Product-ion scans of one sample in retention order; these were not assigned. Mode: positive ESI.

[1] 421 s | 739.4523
194.9841 8
198.9554 78
199.9575 4
216.9669 12
287.1865 4
423.1792 4
475.2405 6
497.2238 9
509.4549 4
739.4511 100

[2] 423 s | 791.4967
171.0399 1
198.9555 2
523.4736 1
725.4338 3
726.4371 1
735.4295 4
736.4305 1
787.5393 1
788.0419 1
791.4956 100

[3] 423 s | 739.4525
194.9845 7
198.9554 95
199.9578 6
216.9688 10
423.1844 4
475.2374 9
497.2194 12
665.4170 4
737.4324 6
739.4529 100

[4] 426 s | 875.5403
194.9840 4
198.9549 2
509.4516 1
704.4420 1
704.4720 1
739.4528 4
740.4602 1
789.4634 2
803.4859 2
875.5387 100

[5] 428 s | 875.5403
194.9830 9
509.4456 2
510.4561 2
607.3877 2
704.4551 3
739.4493 9
740.4513 2
789.4640 2
803.4847 2
875.5414 100

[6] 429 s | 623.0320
331.9435 9
393.9641 19
413.9706 11
415.9663 12
455.9831 16
475.9895 19
477.9843 33
540.0039 86
558.0147 30
623.0322 100

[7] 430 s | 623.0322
393.9638 17
413.9701 12
415.9662 13
455.9824 17
475.9886 19
477.9850 34
540.0042 93
541.0062 9
558.0160 29
623.0322 100

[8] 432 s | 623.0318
331.9431 9
393.9633 20
413.9720 11
415.9680 10
455.9832 16
475.9901 17
477.9847 32
540.0038 88
558.0150 29
623.0317 100

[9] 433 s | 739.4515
194.9817 5
198.9551 78
216.9670 11
287.1810 6
299.0488 5
359.0186 4
423.1800 4
475.2366 7
497.2245 8
739.4510 100

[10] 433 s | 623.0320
331.9437 13
393.9636 20
413.9693 13
415.9666 14
455.9829 17
475.9901 23
477.9846 37
540.0045 100
558.0161 33
623.0314 95

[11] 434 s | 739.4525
167.0341 4
198.9550 70
216.9674 13
287.1824 7
299.0505 7
359.0185 5
423.1805 6
475.2415 9
497.2187 8
739.4528 100

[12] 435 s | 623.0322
331.9424 12
393.9625 20
413.9707 15
415.9653 13
455.9818 18
475.9897 20
477.9850 37
540.0035 93
558.0156 31
623.0309 100

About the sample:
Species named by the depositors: Skin microbe isolates
MS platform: impact HD
Run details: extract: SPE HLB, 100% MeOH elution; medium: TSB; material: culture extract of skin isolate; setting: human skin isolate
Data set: Human Skin Microbiome Isolates
